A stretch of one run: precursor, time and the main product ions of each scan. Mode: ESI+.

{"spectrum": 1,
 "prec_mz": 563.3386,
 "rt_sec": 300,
 "data": {"563.342": 100, "314.196": 39, "503.318": 15, "315.202": 12, "313.193": 10, "504.318": 7, "439.270": 5, "213.967": 5, "148.076": 4, "190.952": 4, "440.285": 4, "227.152": 4, "561.358": 3, "341.114": 3, "328.963": 3, "167.024": 3, "314.135": 3, "387.024": 3}}

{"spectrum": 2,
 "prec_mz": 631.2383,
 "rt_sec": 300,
 "data": {"345.141": 100, "299.138": 21, "346.145": 13, "241.093": 13, "227.081": 11, "255.112": 10, "317.115": 8, "282.107": 8, "346.104": 6, "218.100": 6, "538.253": 6, "302.123": 6, "271.050": 5, "303.132": 5, "283.133": 5, "615.233": 5, "269.092": 5, "284.112": 5, "539.244": 5, "225.109": 5, "300.144": 5}}

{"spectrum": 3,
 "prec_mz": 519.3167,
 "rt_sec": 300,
 "data": {"519.314": 100, "459.293": 24, "184.073": 10, "401.244": 9, "142.945": 7, "343.194": 5, "148.002": 4}}

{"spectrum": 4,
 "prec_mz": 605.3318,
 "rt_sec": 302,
 "data": {"480.252": 100, "299.137": 38, "481.254": 31, "478.235": 25, "605.332": 14, "479.238": 12, "300.146": 7, "297.124": 7, "301.149": 4, "547.345": 4, "194.123": 3, "192.103": 3, "482.253": 3, "406.205": 3}}

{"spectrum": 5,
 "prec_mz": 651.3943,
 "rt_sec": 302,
 "data": {"651.395": 100, "591.381": 8, "299.132": 7, "184.074": 7, "315.137": 7, "427.139": 5, "300.135": 4, "475.341": 4, "149.011": 4, "104.106": 4}}

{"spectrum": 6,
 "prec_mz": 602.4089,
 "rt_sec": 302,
 "data": {"480.251": 100, "299.139": 56, "478.233": 39, "479.232": 19, "300.142": 16, "297.128": 11, "486.268": 8, "101.058": 5, "120.079": 5, "147.099": 5, "311.139": 5, "487.259": 5, "198.086": 5, "215.180": 5, "406.206": 4, "315.166": 4, "438.263": 4, "481.248": 4, "89.059": 4, "511.206": 4, "370.280": 4, "184.073": 4, "243.116": 4}}

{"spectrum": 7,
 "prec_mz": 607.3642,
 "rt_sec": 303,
 "data": {"607.370": 100, "480.252": 26, "547.342": 10, "481.250": 8, "299.140": 7, "110.070": 6, "433.340": 6, "301.155": 5, "299.109": 5, "379.309": 4, "313.150": 4, "314.165": 4, "548.352": 4}}

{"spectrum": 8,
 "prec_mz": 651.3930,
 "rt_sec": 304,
 "data": {"651.389": 100, "591.366": 17, "301.117": 11, "299.134": 8, "592.396": 7, "649.342": 6, "429.162": 6, "284.116": 5, "315.129": 5, "188.075": 4, "331.138": 4}}

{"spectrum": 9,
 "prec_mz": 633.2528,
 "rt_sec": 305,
 "data": {"299.138": 100, "633.259": 28, "300.142": 21, "301.117": 14, "255.113": 13, "429.163": 11, "285.126": 11, "427.152": 10, "286.131": 9, "205.094": 8, "327.131": 8, "190.086": 8, "225.101": 6, "269.125": 6, "284.112": 5, "333.138": 5, "271.110": 4, "302.120": 4, "283.107": 4, "187.079": 4, "326.126": 4, "369.141": 4, "399.153": 4, "164.096": 4, "267.110": 4, "191.083": 3, "297.126": 3, "273.120": 3, "430.156": 3, "325.123": 3, "148.072": 3, "315.137": 3, "271.147": 3}}

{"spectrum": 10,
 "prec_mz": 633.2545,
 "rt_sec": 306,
 "data": {"299.138": 100, "633.254": 28, "300.140": 25, "283.104": 17, "255.114": 16, "427.149": 14, "327.136": 13, "286.131": 11, "301.115": 9, "285.122": 9, "429.170": 8, "205.095": 7, "315.135": 6, "271.144": 6, "229.095": 5, "326.123": 5, "190.086": 5, "345.145": 5, "189.101": 5, "369.152": 5, "163.087": 5, "399.159": 4, "136.078": 4, "328.137": 4, "316.150": 4, "333.141": 4, "411.154": 4, "428.155": 4, "239.117": 4, "284.113": 4, "430.163": 4, "443.156": 3, "283.139": 3, "317.107": 3, "272.121": 3, "188.072": 3}}

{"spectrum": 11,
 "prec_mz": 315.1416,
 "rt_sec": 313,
 "data": {"299.136": 100, "271.141": 30, "191.080": 28, "187.083": 23, "225.106": 20, "163.085": 16, "300.138": 15, "206.105": 14, "212.136": 13, "146.062": 12, "240.126": 12, "173.082": 10, "197.102": 10, "188.093": 10, "217.094": 10, "253.129": 10, "224.101": 9, "189.101": 9, "211.083": 9, "239.117": 9, "301.123": 8, "148.065": 8, "237.100": 8, "258.125": 8, "172.094": 8, "108.078": 8, "136.072": 8, "215.084": 8, "226.110": 7, "161.075": 7, "164.068": 7, "227.118": 7, "143.078": 7, "144.081": 7, "198.109": 6, "120.083": 6}}

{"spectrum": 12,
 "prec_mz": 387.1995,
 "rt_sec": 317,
 "data": {"195.064": 100, "167.069": 66, "149.060": 49, "223.061": 37, "193.049": 26, "141.053": 22, "169.050": 22, "151.075": 21, "121.063": 21, "123.079": 19, "229.108": 19, "147.043": 17, "221.042": 17, "125.023": 16, "119.048": 11, "169.082": 10, "177.053": 10, "175.038": 10, "165.055": 9, "197.083": 9, "213.080": 7, "230.113": 6, "211.061": 6, "239.051": 5, "241.072": 4, "196.070": 4, "150.057": 4, "224.067": 4, "124.087": 3, "151.040": 3, "155.069": 3, "93.068": 3, "179.069": 3, "194.052": 3}}

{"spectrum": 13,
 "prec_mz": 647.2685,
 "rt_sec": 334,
 "data": {"299.138": 100, "300.140": 21, "647.273": 21, "441.166": 12, "443.178": 10, "301.120": 10, "255.112": 9, "327.133": 8, "205.095": 8, "190.085": 8, "413.169": 6, "283.107": 5, "286.131": 5, "271.141": 5, "285.125": 4, "328.135": 4, "329.149": 4, "284.117": 4, "414.177": 4, "207.110": 4, "115.038": 4, "442.170": 4, "273.120": 3, "515.229": 3, "309.122": 3, "444.189": 3}}

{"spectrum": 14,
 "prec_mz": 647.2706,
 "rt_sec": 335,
 "data": {"299.138": 100, "300.141": 18, "647.273": 15, "441.164": 11, "327.130": 11, "301.117": 11, "443.183": 8, "255.112": 8, "190.086": 7, "205.098": 5, "301.148": 5, "329.149": 5, "271.106": 4, "413.168": 4, "286.129": 4, "285.122": 4, "326.125": 4, "331.128": 3}}

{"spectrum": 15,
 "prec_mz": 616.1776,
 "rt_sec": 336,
 "data": {"616.176": 100, "557.165": 52, "558.167": 20, "614.184": 7, "299.130": 6, "492.244": 5, "494.266": 5, "555.164": 4, "558.016": 4, "184.079": 3, "559.163": 3, "556.166": 3, "148.003": 3, "313.156": 3, "103.075": 3, "404.205": 3, "500.170": 3, "493.242": 3}}

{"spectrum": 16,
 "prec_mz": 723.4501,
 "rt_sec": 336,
 "data": {"723.450": 100, "120.081": 11, "129.103": 9, "159.093": 9, "173.090": 7, "235.107": 7, "143.088": 6, "121.085": 6, "136.076": 6, "330.187": 5, "207.117": 5, "112.084": 5, "226.110": 5, "123.120": 5, "244.108": 5, "187.100": 5, "184.063": 4, "485.268": 4, "110.076": 4, "187.071": 4, "311.202": 4}}

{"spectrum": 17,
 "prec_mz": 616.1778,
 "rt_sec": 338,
 "data": {"616.178": 100, "557.163": 56, "558.164": 25, "614.181": 5, "557.089": 5, "498.146": 5, "313.152": 5, "559.172": 4, "555.172": 4, "544.152": 4, "232.980": 3, "298.105": 2, "134.035": 2, "299.135": 2, "101.061": 2, "125.990": 2, "147.082": 2}}

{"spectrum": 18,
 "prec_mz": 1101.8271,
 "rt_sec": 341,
 "data": {"416.215": 100, "248.124": 50, "136.075": 47, "120.078": 35, "147.075": 32, "440.208": 26, "270.140": 23, "398.199": 21, "417.221": 18, "702.341": 16, "216.095": 14, "201.122": 14, "129.101": 14, "422.195": 14, "399.204": 13, "276.132": 11, "283.142": 11, "376.185": 10, "251.103": 10, "141.101": 10, "230.108": 10, "288.153": 9, "165.104": 9, "815.431": 9, "223.113": 8, "311.170": 8, "499.273": 8, "204.087": 8, "311.136": 8, "121.082": 8, "797.409": 8, "141.066": 8, "297.157": 8, "252.145": 7, "629.335": 7, "526.260": 7}}

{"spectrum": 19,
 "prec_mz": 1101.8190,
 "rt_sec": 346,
 "data": {"416.213": 100, "248.124": 43, "136.075": 43, "120.079": 24, "440.209": 23, "147.076": 22, "417.214": 21, "230.113": 21, "270.145": 20, "129.101": 18, "234.125": 16, "130.052": 16, "398.204": 15, "187.105": 11, "330.179": 11, "399.203": 11, "339.179": 11, "212.102": 10, "216.095": 10, "416.154": 10, "544.279": 10, "288.155": 10, "84.045": 10, "311.170": 9, "215.142": 9, "526.264": 9, "297.156": 9, "169.094": 9, "379.160": 8, "702.347": 8, "441.210": 8, "418.218": 8, "173.125": 7, "252.132": 7, "262.118": 7, "815.438": 7}}

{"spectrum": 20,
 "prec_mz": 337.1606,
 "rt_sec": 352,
 "data": {"337.158": 100, "215.024": 21, "281.092": 13, "233.031": 9, "189.045": 9, "198.016": 6, "265.095": 5}}

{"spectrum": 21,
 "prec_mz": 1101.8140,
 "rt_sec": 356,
 "data": {"416.211": 100, "136.075": 81, "248.122": 60, "147.076": 52, "120.078": 51, "440.216": 42, "398.203": 31, "129.101": 30, "417.216": 26, "270.143": 21, "544.270": 20, "230.109": 19, "422.199": 19, "130.048": 16, "223.105": 16, "216.099": 15, "212.099": 13, "283.144": 13, "184.070": 13, "399.204": 12, "702.336": 12, "441.226": 12, "231.102": 12, "288.147": 12, "375.203": 11, "229.119": 11, "249.130": 11, "141.105": 11, "272.165": 11, "289.159": 10, "201.124": 10, "301.151": 10, "247.142": 10, "276.138": 10, "380.170": 10, "669.337": 9}}

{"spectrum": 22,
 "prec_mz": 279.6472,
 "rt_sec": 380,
 "data": {"184.073": 100, "216.977": 35, "190.961": 32, "104.106": 30, "124.999": 21, "172.951": 15, "154.940": 15, "228.980": 14, "198.967": 14, "112.991": 13, "136.930": 13, "162.947": 12, "149.009": 12, "185.076": 9, "210.969": 8, "118.918": 8, "167.023": 8, "163.015": 7, "180.957": 7, "166.059": 6, "95.086": 5, "246.988": 5, "86.096": 4, "181.023": 4, "258.041": 4, "234.989": 4, "81.070": 3, "240.097": 3}}

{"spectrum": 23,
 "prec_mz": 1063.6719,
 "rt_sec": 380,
 "data": {"520.340": 100, "544.340": 93, "184.073": 44, "545.343": 27, "521.344": 26, "104.106": 20, "1063.674": 19, "542.323": 5, "502.330": 5, "546.346": 5, "526.329": 4, "522.346": 4}}

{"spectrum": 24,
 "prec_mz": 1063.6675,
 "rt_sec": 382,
 "data": {"520.341": 100, "544.341": 88, "184.073": 68, "104.106": 37, "545.344": 28, "521.344": 27, "542.323": 23, "483.247": 14, "1063.680": 11, "543.328": 7, "502.331": 6, "522.346": 5, "526.331": 4, "185.076": 4, "484.255": 4, "546.350": 4, "105.110": 3}}

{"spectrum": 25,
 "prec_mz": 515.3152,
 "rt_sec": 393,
 "data": {"459.246": 100, "104.106": 54, "313.272": 33, "478.328": 19, "146.981": 18, "216.977": 14, "184.071": 9, "240.098": 6, "449.194": 5, "460.250": 5, "334.960": 4, "478.260": 4, "314.276": 4, "198.966": 4, "479.329": 4, "105.110": 4, "419.255": 3, "86.095": 3}}

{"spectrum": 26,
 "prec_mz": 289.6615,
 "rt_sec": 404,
 "data": {"214.941": 100, "184.074": 83, "256.004": 56, "274.016": 32, "188.926": 26, "252.956": 25, "232.953": 23, "270.964": 21, "240.102": 19, "258.005": 16, "196.931": 15, "237.992": 14, "206.942": 14, "272.991": 14, "216.980": 14, "104.106": 13, "124.999": 13, "181.026": 13, "226.939": 11, "86.098": 10, "284.022": 10, "229.989": 9, "231.930": 9, "233.927": 9, "260.000": 9, "212.949": 9, "240.958": 9, "269.085": 8, "178.918": 8, "241.962": 7, "275.997": 7, "222.946": 7, "107.084": 7, "102.090": 7, "165.035": 7, "98.987": 7}}

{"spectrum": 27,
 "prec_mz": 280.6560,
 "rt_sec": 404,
 "data": {"184.074": 100, "190.965": 51, "216.979": 49, "104.107": 48, "136.931": 25, "124.999": 24, "198.967": 20, "112.991": 17, "228.978": 15, "172.953": 15, "131.002": 14, "154.941": 14, "162.948": 13, "149.013": 12, "167.024": 10, "180.958": 8, "185.080": 8, "210.970": 8, "192.959": 7, "139.033": 7, "214.962": 6, "163.016": 5, "244.024": 5, "86.096": 5, "246.989": 5, "118.920": 4, "98.984": 4, "240.102": 4, "166.062": 4, "216.938": 4, "208.008": 3, "95.084": 3}}

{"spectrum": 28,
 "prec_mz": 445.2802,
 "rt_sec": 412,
 "data": {"195.065": 100, "149.059": 63, "167.071": 50, "221.046": 46, "223.061": 41, "193.048": 34, "169.049": 34, "151.075": 23, "179.034": 21, "125.023": 18, "239.053": 15, "169.086": 14, "141.051": 13, "196.068": 13, "241.074": 11, "337.203": 11, "177.054": 11, "121.064": 11, "147.044": 10, "151.040": 10, "123.079": 9, "150.061": 9, "222.046": 9, "213.077": 8, "211.058": 7, "197.082": 7, "165.053": 6, "175.039": 6, "115.041": 5, "249.113": 5, "180.039": 5, "277.109": 5, "152.077": 5, "155.070": 3, "168.073": 3, "267.122": 3}}

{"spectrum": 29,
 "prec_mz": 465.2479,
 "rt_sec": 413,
 "data": {"465.249": 100, "409.181": 14, "195.066": 11, "292.298": 11, "391.179": 5, "223.057": 5, "337.208": 5, "169.049": 5, "241.068": 4, "109.099": 4, "179.036": 4, "242.082": 3, "126.022": 3, "224.066": 3, "410.162": 3, "95.045": 3, "310.307": 3, "325.214": 3}}

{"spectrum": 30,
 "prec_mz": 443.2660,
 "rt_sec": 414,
 "data": {"179.033": 100, "221.044": 97, "151.039": 22, "193.049": 17, "180.036": 14, "151.074": 13, "239.054": 12, "222.050": 12, "195.060": 9, "149.058": 8, "223.057": 7, "337.205": 6, "167.071": 6, "169.044": 5, "165.055": 4, "123.044": 3}}

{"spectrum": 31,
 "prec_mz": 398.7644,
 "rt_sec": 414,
 "data": {"337.205": 100, "319.194": 23, "331.216": 22, "184.072": 17, "163.016": 11, "338.207": 10, "339.222": 9, "124.998": 7, "355.220": 5, "216.979": 5, "341.190": 5, "332.220": 4, "181.027": 4, "313.208": 4, "320.204": 4, "239.234": 4, "185.069": 3, "161.008": 3, "133.101": 3}}

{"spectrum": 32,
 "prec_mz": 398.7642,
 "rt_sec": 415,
 "data": {"337.205": 100, "163.014": 45, "319.198": 25, "331.214": 23, "184.072": 20, "124.999": 19, "355.222": 16, "338.208": 16, "313.205": 8, "257.107": 7, "339.224": 6, "340.222": 5, "117.962": 5, "320.194": 5, "216.962": 5, "109.103": 4, "137.060": 4, "356.217": 4, "228.979": 4, "135.114": 4, "211.151": 4, "162.946": 4, "164.018": 4, "165.010": 3, "341.195": 3, "181.123": 3, "143.010": 3, "339.169": 3}}

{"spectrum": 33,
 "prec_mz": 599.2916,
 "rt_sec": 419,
 "data": {"313.154": 100, "341.302": 42, "184.074": 34, "314.160": 26, "133.086": 19, "104.104": 12, "155.009": 12, "299.139": 11, "300.136": 9, "140.066": 8, "89.062": 8, "191.129": 7, "457.280": 6, "342.309": 6, "123.122": 5, "235.157": 5, "147.098": 5, "261.048": 5, "299.067": 5, "375.209": 5}}

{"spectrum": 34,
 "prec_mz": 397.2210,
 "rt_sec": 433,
 "data": {"337.206": 100, "319.196": 24, "338.211": 23, "163.015": 23, "331.218": 21, "313.209": 14, "184.072": 12, "355.218": 11, "86.095": 10, "216.982": 8, "181.026": 8, "339.221": 7, "360.223": 6, "320.194": 5, "137.003": 4, "136.926": 4, "162.949": 4, "283.270": 3, "267.118": 3, "397.222": 3}}

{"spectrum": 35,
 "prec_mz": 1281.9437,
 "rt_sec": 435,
 "data": {"184.072": 100, "524.373": 46, "758.574": 35, "759.579": 17, "525.376": 11, "1281.943": 11, "185.075": 6, "760.583": 6, "104.106": 5}}

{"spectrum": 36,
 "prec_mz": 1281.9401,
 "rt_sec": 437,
 "data": {"184.074": 100, "524.375": 37, "758.576": 29, "759.580": 13, "1281.940": 9, "525.381": 9, "104.107": 7, "760.578": 6, "780.552": 5, "185.078": 5, "808.578": 4, "506.359": 4, "86.096": 3}}

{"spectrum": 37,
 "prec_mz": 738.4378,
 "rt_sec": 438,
 "data": {"184.073": 100, "147.047": 31, "191.074": 20, "239.099": 12, "191.128": 10, "185.078": 9, "240.097": 7, "235.100": 6, "189.096": 5, "186.079": 4, "165.058": 4, "133.085": 4, "337.213": 4}}

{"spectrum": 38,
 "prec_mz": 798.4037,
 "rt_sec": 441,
 "data": {"184.074": 100, "299.064": 36, "300.063": 13, "185.077": 8, "133.085": 5, "502.333": 4, "301.065": 4}}

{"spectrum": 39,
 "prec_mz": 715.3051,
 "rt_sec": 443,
 "data": {"184.073": 100, "715.305": 30, "177.112": 10, "133.085": 9, "301.066": 7, "235.153": 6, "103.076": 6, "89.062": 6, "101.063": 5, "185.116": 5, "143.109": 5, "199.096": 4, "300.064": 4, "191.132": 4, "359.205": 4, "299.063": 3, "302.068": 3, "502.334": 3, "478.329": 3}}

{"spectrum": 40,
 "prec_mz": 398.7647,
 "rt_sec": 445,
 "data": {"337.205": 100, "319.196": 32, "163.016": 23, "338.210": 20, "184.075": 19, "311.294": 15, "125.002": 11, "331.217": 11, "355.222": 11, "339.218": 8, "320.205": 8, "115.965": 8, "216.983": 7, "86.098": 6, "264.269": 5, "295.192": 4, "283.265": 4, "354.224": 4, "355.194": 4, "321.210": 3, "339.184": 3, "190.959": 3}}

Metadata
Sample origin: Homo sapiens
Mass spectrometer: maXis
Material: plasma
Dataset: S aureus infection biomarkers
Keywords: GNPS, Metabolomics, plasma, human
